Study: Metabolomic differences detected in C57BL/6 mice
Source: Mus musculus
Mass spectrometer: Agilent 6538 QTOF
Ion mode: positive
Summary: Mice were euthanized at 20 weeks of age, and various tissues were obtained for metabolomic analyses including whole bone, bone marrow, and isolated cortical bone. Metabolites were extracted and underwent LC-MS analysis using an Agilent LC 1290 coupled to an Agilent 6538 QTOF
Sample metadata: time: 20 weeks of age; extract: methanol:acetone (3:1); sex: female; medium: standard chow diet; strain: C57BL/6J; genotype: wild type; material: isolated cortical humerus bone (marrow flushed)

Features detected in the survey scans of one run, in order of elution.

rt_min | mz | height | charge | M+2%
5.37 | 580.348 | 1.8e3 | - | -
5.37 | 466.213 | 1.7e3 | - | -
5.37 | 622.362 | 1.5e3 | - | -
5.37 | 169.055 | 1.3e3 | - | -
5.37 | 490.645 | 1.3e3 | - | -
5.39 | 100.953 | 3.1e3 | - | -
5.39 | 810.512 | 2.4e3 | - | -
5.39 | 298.040 | 1.4e3 | - | -
5.39 | 282.271 | 1.4e3 | - | -
5.41 | 107.965 | 3.8e3 | - | -
5.41 | 306.949 | 1.3e3 | - | -
5.43 | 258.812 | 3.1e3 | - | -
5.43 | 506.619 | 1.1e3 | - | -
5.46 | 790.547 | 3.1e3 | 1 | -
5.46 | 789.540 | 2.6e3 | - | -
5.46 | 566.334 | 2.0e3 | - | -
5.46 | 132.099 | 1.7e3 | - | -
5.46 | 135.098 | 1.4e3 | - | -
5.46 | 285.271 | 1.1e3 | - | -
5.48 | 207.010 | 6.4e3 | - | -
5.48 | 838.552 | 1.8e3 | - | -
5.48 | 192.995 | 1.5e3 | - | -
5.48 | 157.040 | 1.5e3 | - | -
5.50 | 130.048 | 6.8e3 | - | -
5.50 | 834.519 | 2.3e3 | - | -
5.50 | 545.279 | 2.1e3 | - | -
5.50 | 338.337 | 1.5e3 | - | -
5.52 | 233.082 | 1.5e3 | - | -
5.52 | 841.569 | 1.3e3 | - | -
5.52 | 189.134 | 1.2e3 | - | -
5.55 | 177.019 | 5.0e3 | - | -
5.55 | 142.082 | 1.9e3 | - | -
5.57 | 112.050 | 3.3e3 | - | -
5.57 | 256.255 | 1.6e3 | - | -
5.57 | 374.732 | 1.6e3 | - | -
5.57 | 1221.976 | 1.3e3 | - | -
5.59 | 466.326 | 6.6e3 | 1 | -
5.59 | 464.308 | 6.6e3 | 1 | -
5.59 | 483.790 | 4.8e3 | 2 | -
5.59 | 361.269 | 4.0e3 | - | -
5.59 | 385.267 | 3.9e3 | - | -
5.59 | 937.485 | 2.8e3 | 1 | -
5.59 | 944.594 | 2.1e3 | 1 | -
5.59 | 486.287 | 1.3e3 | - | -
5.59 | 564.242 | 1.3e3 | - | -
5.61 | 548.264 | 6.6e3 | 1 | -
5.61 | 469.772 | 5.8e3 | 2 | -
5.61 | 916.552 | 2.8e3 | 1 | -
5.61 | 461.763 | 1.6e3 | - | -
5.64 | 528.302 | 5.5e3 | - | -
5.64 | 460.270 | 4.4e3 | - | -
5.64 | 570.247 | 4.3e3 | 1 | -
5.64 | 530.319 | 3.0e3 | 1 | -
5.64 | 272.178 | 2.2e3 | - | -
5.64 | 198.855 | 2.2e3 | - | -
5.64 | 247.010 | 1.3e3 | - | -
5.66 | 524.265 | 6.2e3 | 1 | -
5.66 | 549.274 | 2.2e3 | - | -
5.66 | 339.284 | 2.0e3 | - | -
5.66 | 263.064 | 1.4e3 | - | -
5.68 | 341.299 | 2.6e3 | - | -
5.68 | 122.903 | 2.0e3 | - | -
5.68 | 281.839 | 1.8e3 | - | -
5.68 | 132.075 | 1.8e3 | - | -
5.68 | 169.168 | 1.2e3 | - | -
5.71 | 112.046 | 2.1e3 | - | -
5.71 | 529.302 | 1.6e3 | - | -
5.71 | 337.270 | 1.6e3 | - | -
5.71 | 326.732 | 1.2e3 | - | -
5.73 | 500.267 | 2.8e3 | - | -
5.73 | 120.078 | 2.4e3 | - | -
5.73 | 372.735 | 2.0e3 | - | -
5.73 | 109.081 | 1.8e3 | - | -
5.73 | 567.294 | 1.2e3 | - | -
5.75 | 498.247 | 2.2e3 | - | -
5.75 | 907.520 | 2.0e3 | 1 | -
5.75 | 651.526 | 1.1e3 | - | -
5.77 | 476.269 | 4.8e3 | 1 | -
5.77 | 116.106 | 2.2e3 | - | -
5.77 | 313.269 | 1.6e3 | - | -
5.77 | 989.478 | 1.3e3 | 1 | -
5.80 | 455.292 | 3.8e3 | - | -
5.80 | 888.557 | 2.2e3 | 1 | -
5.80 | 881.503 | 1.9e3 | 1 | -
5.80 | 213.139 | 1.2e3 | - | -
5.82 | 931.523 | 3.6e3 | 1 | 60
5.82 | 505.805 | 3.6e3 | 2 | -
5.82 | 206.020 | 2.7e3 | - | -
5.82 | 885.535 | 1.9e3 | - | -
5.82 | 427.177 | 1.6e3 | - | -
5.82 | 405.199 | 1.5e3 | - | -
5.82 | 551.060 | 1.5e3 | - | -
5.82 | 988.616 | 1.4e3 | - | -
5.82 | 947.494 | 1.3e3 | - | -
5.82 | 599.497 | 1.1e3 | - | -
5.84 | 310.016 | 6.6e3 | - | -
5.84 | 491.786 | 5.9e3 | 2 | -
5.84 | 965.539 | 5.6e3 | 1 | 26
5.84 | 138.904 | 2.5e3 | - | -
5.84 | 960.583 | 1.8e3 | 1 | -
